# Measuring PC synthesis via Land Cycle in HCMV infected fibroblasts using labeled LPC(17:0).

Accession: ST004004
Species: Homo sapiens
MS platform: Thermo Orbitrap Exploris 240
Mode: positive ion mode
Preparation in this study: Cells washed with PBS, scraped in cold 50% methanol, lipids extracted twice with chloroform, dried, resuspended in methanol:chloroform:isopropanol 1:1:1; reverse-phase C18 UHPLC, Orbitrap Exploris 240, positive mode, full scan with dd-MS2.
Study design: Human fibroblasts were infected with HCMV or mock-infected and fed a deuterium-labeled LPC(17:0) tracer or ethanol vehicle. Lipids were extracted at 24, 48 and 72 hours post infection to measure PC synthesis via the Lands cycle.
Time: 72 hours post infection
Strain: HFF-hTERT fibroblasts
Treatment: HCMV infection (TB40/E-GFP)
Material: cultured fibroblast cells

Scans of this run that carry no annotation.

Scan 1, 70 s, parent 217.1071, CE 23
Big peaks at m/z 217.1069.
Mid-size peaks at m/z 59.9819, 155.0704, 173.0812, 202.0890.

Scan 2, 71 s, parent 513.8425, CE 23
Big peaks at m/z 91.0547, 153.0485, 153.1630, 212.0767, 214.9918, 279.0997, 365.3701, 429.2425.

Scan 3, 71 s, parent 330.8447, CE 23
Big peaks at m/z 54.4618, 83.1362, 83.8000, 130.4183, 138.4729, 145.6348, 179.9088, 275.8372.

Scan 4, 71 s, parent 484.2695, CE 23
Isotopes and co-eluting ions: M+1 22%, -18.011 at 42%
Big peaks at m/z 90.0588, 116.0737, 128.8277, 209.1178, 277.7766, 351.0533, 372.7542, 460.3568, 484.2755.

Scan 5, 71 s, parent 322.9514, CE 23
Big peaks at m/z 51.3350, 54.1325, 55.1550, 55.7491, 58.7569, 63.6392, 65.2306, 70.7303, 78.7432, 128.2625, 261.1605, 309.1029.

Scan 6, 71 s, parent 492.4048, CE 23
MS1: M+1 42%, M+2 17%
Big peaks at m/z 83.9918, 247.0220, 273.1929, 407.3117.

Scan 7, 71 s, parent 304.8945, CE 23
Big peaks at m/z 52.3043, 59.6394, 67.2414, 79.8748, 91.3611, 94.3077, 148.7402, 187.2913, 214.8509.

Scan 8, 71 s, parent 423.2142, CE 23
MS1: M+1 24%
Big peaks at m/z 423.2141.
Mid-size peaks at m/z 85.0834, 109.8512, 202.0656, 322.9878, 332.2468, 348.7039.

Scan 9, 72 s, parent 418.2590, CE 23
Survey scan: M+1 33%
Big peaks at m/z 52.5601, 59.9728, 98.4761, 124.1696, 215.6142.

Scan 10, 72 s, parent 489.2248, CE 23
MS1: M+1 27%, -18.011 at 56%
Big peaks at m/z 489.2248.
Mid-size peaks at m/z 90.8891, 199.2005, 244.2538, 369.0922, 418.9944, 425.8311.

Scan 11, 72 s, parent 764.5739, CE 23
Big peaks at m/z 88.9784, 102.1278, 107.9238, 127.0735, 130.1557, 178.0076, 406.0127, 433.7487, 752.3350.

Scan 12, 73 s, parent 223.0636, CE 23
Big peaks at m/z 223.0637.
Mid-size peaks at m/z 53.9079, 100.0805, 172.8537, 215.2325.

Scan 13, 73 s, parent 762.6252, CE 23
Big peaks at m/z 762.6246.
Mid-size peaks at m/z 107.9669, 124.0196, 173.0379, 238.9241, 246.8217, 301.0582, 328.2203, 357.0669, 398.2535, 466.5109, 468.2563, 507.1067, 556.3500, 569.2737.

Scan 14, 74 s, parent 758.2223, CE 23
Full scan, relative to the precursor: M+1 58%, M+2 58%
Big peaks at m/z 299.0618, 355.0699, 359.0285, 415.0369, 429.0889, 503.1078.
Mid-size peaks at m/z 149.0448, 167.0557, 221.0849, 225.0435, 239.0954, 281.0511, 295.1048, 341.0188, 361.0279, 475.0029, 657.4925, 758.2222.
Small peaks at m/z 88.9783, 89.9644, 199.9591, 516.0471.

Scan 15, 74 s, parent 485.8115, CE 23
Big peaks at m/z 57.9785, 63.0043, 75.9978, 83.0223, 96.9734, 106.1224, 124.0507, 312.8554, 393.0470.

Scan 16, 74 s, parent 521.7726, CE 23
Big peaks at m/z 57.0857, 80.8707, 184.0829, 289.0919.

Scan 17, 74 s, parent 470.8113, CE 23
Big peaks at m/z 87.8675, 89.0993, 112.1520, 175.8610, 297.8196, 341.3561.

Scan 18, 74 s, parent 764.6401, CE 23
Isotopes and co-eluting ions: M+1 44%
Big peaks at m/z 764.6390.
Mid-size peaks at m/z 88.0437, 94.1039, 102.1279, 230.8219, 328.9524, 389.4308, 475.0057, 500.3940, 530.6906.
Small peaks at m/z 622.3375.

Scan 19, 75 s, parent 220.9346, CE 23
Big peaks at m/z 90.9766.
Mid-size peaks at m/z 133.1009, 148.0383.

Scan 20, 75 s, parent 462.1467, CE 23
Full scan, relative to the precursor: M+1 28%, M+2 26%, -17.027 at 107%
Big peaks at m/z 54.0608, 130.0017, 202.0658, 398.1391, 401.3802.

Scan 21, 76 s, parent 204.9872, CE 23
Big peaks at m/z 204.9875.
Mid-size peaks at m/z 88.9781, 123.8586, 124.1561.

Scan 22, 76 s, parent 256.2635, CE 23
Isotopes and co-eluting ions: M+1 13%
Big peaks at m/z 256.2634.
Small peaks at m/z 202.0889.

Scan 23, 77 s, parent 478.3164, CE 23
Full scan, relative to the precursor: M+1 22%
Big peaks at m/z 70.9838, 87.1003, 100.0255, 126.8930, 144.0391, 275.2156, 385.2365.

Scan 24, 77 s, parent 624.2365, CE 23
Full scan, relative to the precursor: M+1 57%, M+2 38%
Big peaks at m/z 221.0843, 239.0953, 295.1032, 369.1223.
Mid-size peaks at m/z 120.9167, 149.0685, 156.9867, 167.0553, 210.9874, 225.0432, 352.3047, 418.4827.

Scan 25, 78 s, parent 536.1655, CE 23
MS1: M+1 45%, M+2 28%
Big peaks at m/z 281.0515, 299.0622, 415.0363, 503.1092.
Mid-size peaks at m/z 83.8969, 85.9059, 91.0177, 255.1006, 260.1669, 339.7920, 359.0319, 518.7980.

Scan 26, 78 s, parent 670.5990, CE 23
Big peaks at m/z 101.9319, 178.0378, 228.1198, 237.7982, 238.2710, 272.2112, 362.0186, 417.3093, 448.5132, 505.4450, 507.3823.

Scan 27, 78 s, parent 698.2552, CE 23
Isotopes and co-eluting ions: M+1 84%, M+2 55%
Big peaks at m/z 221.0845, 239.0948, 281.0497, 295.1032, 369.1215, 471.9424.
Mid-size peaks at m/z 102.9793, 111.0317, 119.9666, 181.9206, 310.3825, 436.7665, 493.7957, 639.9847.

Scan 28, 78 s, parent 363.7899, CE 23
Big peaks at m/z 132.9896, 153.9151, 252.9975, 278.2051.

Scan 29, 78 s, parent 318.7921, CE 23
Big peaks at m/z 50.2711, 55.5453, 58.0158, 59.1098, 59.8288, 68.3518, 77.7240, 87.1401, 96.5306, 103.1419, 107.3437, 111.2221, 149.3628, 248.2474.

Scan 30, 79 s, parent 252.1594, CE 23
Big peaks at m/z 252.1588.
Mid-size peaks at m/z 63.1529, 75.5485, 77.7149, 84.2216, 97.9274, 116.1527, 122.5676.
